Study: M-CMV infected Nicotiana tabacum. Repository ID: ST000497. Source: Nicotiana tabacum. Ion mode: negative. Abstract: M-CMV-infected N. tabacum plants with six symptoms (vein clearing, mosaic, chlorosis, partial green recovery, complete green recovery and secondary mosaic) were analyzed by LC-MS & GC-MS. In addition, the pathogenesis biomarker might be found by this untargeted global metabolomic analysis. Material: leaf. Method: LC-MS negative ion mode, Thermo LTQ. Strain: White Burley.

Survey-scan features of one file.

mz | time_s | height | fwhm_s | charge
850.4 | 328 | 8.3e2 | 2 | -
234.3 | 328 | 4.9e3 | 2 | -
956.9 | 328 | 4.6e3 | 6 | -
773.7 | 328 | 4.2e3 | 6 | -
595.0 | 328 | 3.7e3 | 6 | -
693.8 | 328 | 2.9e3 | 3 | -
677.4 | 328 | 2.2e3 | 6 | -
627.7 | 328 | 2.1e3 | 5 | -
343.4 | 329 | 5.4e3 | 14 | -
777.5 | 329 | 4.6e3 | 5 | -
298.6 | 329 | 3.8e3 | 3 | -
809.7 | 329 | 3.8e3 | 11 | -
885.4 | 329 | 3.7e3 | 4 | -
639.8 | 329 | 3.1e3 | 4 | -
712.3 | 329 | 1.9e3 | 3 | -
813.7 | 329 | 1.7e3 | 6 | -
394.0 | 329 | 5.0e3 | 8 | -
374.5 | 329 | 3.8e3 | 10 | -
431.5 | 329 | 3.3e3 | 8 | -
971.6 | 329 | 2.4e3 | 4 | -
462.6 | 329 | 2.1e3 | 14 | -
94.0 | 329 | 1.6e3 | 16 | -
410.7 | 329 | 1.6e3 | 3 | -
503.6 | 329 | 1.3e3 | 4 | -
902.9 | 329 | 1.3e3 | 4 | -
523.6 | 330 | 2.8e3 | 5 | -
499.4 | 330 | 2.6e3 | 2 | -
424.4 | 330 | 1.9e3 | 6 | -
613.5 | 330 | 1.3e3 | 3 | -
681.9 | 330 | 5.4e3 | 5 | 1
682.7 | 330 | 5.0e3 | 13 | 1
328.7 | 330 | 5.0e3 | 2 | -
885.9 | 330 | 4.4e3 | 3 | -
701.7 | 330 | 3.7e3 | 3 | -
692.3 | 330 | 3.4e3 | 5 | -
864.1 | 330 | 3.1e3 | 5 | -
787.7 | 330 | 2.5e3 | 3 | -
981.4 | 330 | 2.4e3 | 8 | -
538.6 | 330 | 1.6e3 | 5 | -
132.0 | 330 | 1.5e3 | 5 | -
